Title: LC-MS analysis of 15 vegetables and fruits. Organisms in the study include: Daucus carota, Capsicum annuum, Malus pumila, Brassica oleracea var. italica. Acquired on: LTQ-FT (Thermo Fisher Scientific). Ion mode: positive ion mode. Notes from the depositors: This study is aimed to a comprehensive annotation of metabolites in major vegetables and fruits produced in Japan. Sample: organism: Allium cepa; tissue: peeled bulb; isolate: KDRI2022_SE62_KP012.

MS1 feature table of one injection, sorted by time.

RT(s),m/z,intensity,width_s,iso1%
3440,967.414,6.2e3,26,-
3446,418.131,5.2e4,23,21
3449,343.132,4.6e3,19,-
3451,419.993,3.9e3,19,-
3451,381.080,3.5e3,29,-
3461,674.481,9.3e3,75,-
3461,531.028,5.3e3,15,-
3469,967.429,8.7e3,52,-
3473,959.671,7.4e3,98,-
3473,847.060,6.1e3,37,-
3476,331.993,9.9e3,15,-
3476,615.791,7.2e3,109,-
3484,270.097,4.2e3,172,-
3490,303.049,3.0e4,45,15
3490,533.195,9.5e3,18,-
3490,195.087,4.1e3,115,-
3490,261.086,4.0e3,103,-
3490,268.064,2.8e3,63,-
3494,528.131,4.2e4,15,-
3494,534.232,9.0e3,20,-
3494,272.091,3.5e3,33,-
3498,648.099,6.1e3,38,-
3502,670.711,5.4e3,52,-
3502,192.065,3.8e3,32,-
3502,369.205,3.8e3,52,-
3505,331.993,8.8e3,15,-
3505,371.224,4.8e3,106,-
3509,962.236,8.6e3,119,-
3509,846.064,6.2e3,78,-
3509,479.118,5.9e3,80,-
3509,847.053,5.7e3,27,-
3513,640.042,2.8e4,31,38
3522,528.132,4.0e4,20,-
3522,638.027,1.1e4,35,-
3522,627.156,5.4e3,63,-
3522,274.091,3.3e3,89,-
3526,562.950,4.6e3,24,-
3530,250.209,3.2e3,24,-
3536,648.109,3.2e3,45,-
3540,839.167,5.9e3,34,-
3543,751.765,5.0e3,21,-
3543,304.085,3.2e3,62,-
3550,266.232,3.3e3,60,-
3558,614.737,1.6e4,288,-
3558,627.149,4.7e3,45,-
3567,852.845,1.6e4,12,120
3571,601.075,3.9e3,29,-
3571,369.204,3.2e3,30,-
3578,345.282,3.0e3,13,-
3578,252.087,3.0e3,90,-
3584,846.059,5.2e3,50,-
3584,670.706,5.1e3,50,-
3587,397.217,3.3e3,59,-
3591,967.421,8.2e3,96,-
3594,747.079,1.1e4,31,-
3597,650.116,5.6e3,31,-
3601,627.156,5.7e3,54,-
3601,770.105,3.0e3,14,-
3606,930.222,2.3e4,14,-
3606,647.197,2.2e4,27,45
3609,550.029,2.7e4,21,-
3609,219.084,3.0e3,24,-
3614,299.026,7.2e3,46,-
3614,266.232,4.2e3,37,-
3621,192.065,3.2e3,27,-
3628,230.102,2.8e3,32,-
3630,964.822,9.2e3,67,-
3630,392.283,5.3e3,109,-
3633,959.683,7.2e3,62,-
3633,751.771,4.9e3,65,-
3638,967.412,7.1e3,33,-
3638,648.101,6.9e3,59,-
3638,378.250,2.5e3,47,-
3641,393.049,1.3e4,54,-
3641,748.641,1.1e4,41,-
3645,304.084,2.9e3,28,-
3649,627.160,4.8e3,41,-
3653,274.090,3.6e3,87,-
3657,964.814,9.7e3,24,-
3657,847.069,5.8e3,20,-
3657,303.049,3.3e3,36,-
3659,616.130,1.0e4,78,-
3676,290.268,2.5e4,17,-
3676,520.251,2.3e4,20,26
3681,612.644,1.3e4,76,-
3681,380.946,3.7e3,39,-
3686,376.287,3.9e3,95,-
3689,959.675,6.3e3,36,-
3689,627.150,4.2e3,45,-
3689,376.233,2.9e3,15,-
3693,374.141,1.1e4,15,-
3693,748.641,1.0e4,47,-
3693,304.084,4.3e3,121,-
3697,560.104,9.8e3,26,-
3701,671.962,8.5e3,32,-
3701,255.104,3.7e3,85,-
3712,314.268,6.6e3,15,-
3712,371.225,3.4e3,15,-
3715,279.158,3.1e3,60,-
3719,250.208,3.7e3,49,-
3719,376.285,3.6e3,42,-
3724,302.268,4.4e4,20,-
3724,369.205,3.2e3,41,-
3728,325.257,2.8e3,16,-
3735,613.781,8.7e3,55,-
3735,295.226,5.0e3,46,-
3735,145.049,5.0e3,41,-
3735,313.234,4.6e3,30,-
3735,272.112,2.9e3,91,-
3738,348.273,6.1e3,30,-
3738,397.235,5.6e3,60,-
3738,270.097,4.0e3,211,-
3738,195.087,3.8e3,101,-
3742,290.269,9.7e3,15,-
3745,562.119,2.5e4,20,-
3749,376.285,4.9e3,41,-
3754,230.102,3.5e3,76,-
3758,395.220,4.6e3,85,-
3762,748.642,1.1e4,52,-
3762,392.283,5.7e3,78,-
3765,244.190,3.7e4,21,-
3765,226.180,1.8e4,25,-
3765,266.172,8.2e3,17,-
3765,255.105,3.5e3,39,-
3770,340.284,1.9e4,17,-
3770,192.065,2.9e3,33,-
3774,373.175,7.3e3,17,-
3774,839.162,5.3e3,59,-
3779,613.764,8.1e3,41,-
3783,252.087,2.4e3,37,-
3786,387.218,3.3e3,21,-
3790,328.284,5.1e4,17,24
3790,648.104,6.2e3,43,-
3790,344.268,4.9e3,41,-
3795,356.279,1.2e4,17,-
3799,339.234,3.1e3,62,-
3806,680.075,1.3e4,50,-
3811,846.071,5.5e3,66,-
3815,340.284,4.3e4,19,-
3815,962.239,9.1e3,72,-
3815,682.073,4.5e3,46,-
3820,612.644,1.3e4,79,-
3820,383.259,4.0e3,95,-
3825,839.166,4.4e3,27,-
3829,261.086,3.5e3,45,-
3833,381.243,6.1e3,243,-
3837,145.049,3.4e3,83,-
3841,274.092,3.5e3,182,-
3841,390.265,3.5e3,85,-
3845,750.202,1.6e4,186,-
3845,967.417,9.2e3,130,-
3845,311.221,3.5e3,77,-
3850,674.481,1.1e4,282,-
3850,959.670,7.3e3,86,-
3850,255.105,3.7e3,65,-
3856,332.279,1.8e4,19,-
3860,395.221,4.5e3,33,-
3860,411.200,4.0e3,28,-
3860,199.029,3.2e3,98,-
3864,425.021,2.0e4,33,-
3864,480.986,1.6e4,19,-
3864,460.058,1.3e4,19,-
3864,465.013,1.1e4,24,-
3875,207.159,5.2e3,106,-
3875,345.283,4.9e3,190,-
3875,371.225,4.3e3,32,-
3875,342.255,3.6e3,43,-
3883,199.988,3.4e3,21,-
3888,748.641,1.1e4,84,-
3888,391.247,3.1e3,19,-
3892,843.094,1.3e4,385,-
3892,675.542,9.2e3,32,-
3892,280.263,8.0e3,15,-
3892,627.154,5.4e3,248,-
3892,380.973,5.3e3,88,-
3892,378.245,2.8e3,48,-
3895,730.330,3.0e4,15,-
3895,673.219,1.9e4,471,-
3895,675.749,1.9e4,78,-
3895,614.738,1.8e4,66,-
3895,298.274,1.6e4,15,-
3895,747.087,1.4e4,53,-
3895,613.782,1.1e4,36,-
3895,967.418,8.9e3,29,-
3895,236.092,3.7e3,39,-
3895,279.158,3.3e3,53,-
3899,839.163,6.5e3,52,-
3899,230.102,4.2e3,48,-
3903,466.109,3.7e3,41,-
3907,214.180,6.3e3,25,-
3907,329.288,5.6e3,16,-
3907,392.279,4.9e3,60,-
3907,342.254,4.8e3,60,-
3912,381.079,7.3e3,107,-
3912,383.260,4.0e3,20,-
3915,751.780,5.6e3,25,-
3927,395.222,4.8e3,68,-
3927,480.983,4.3e3,23,-
3927,339.236,3.7e3,32,-
3927,311.222,2.9e3,23,-
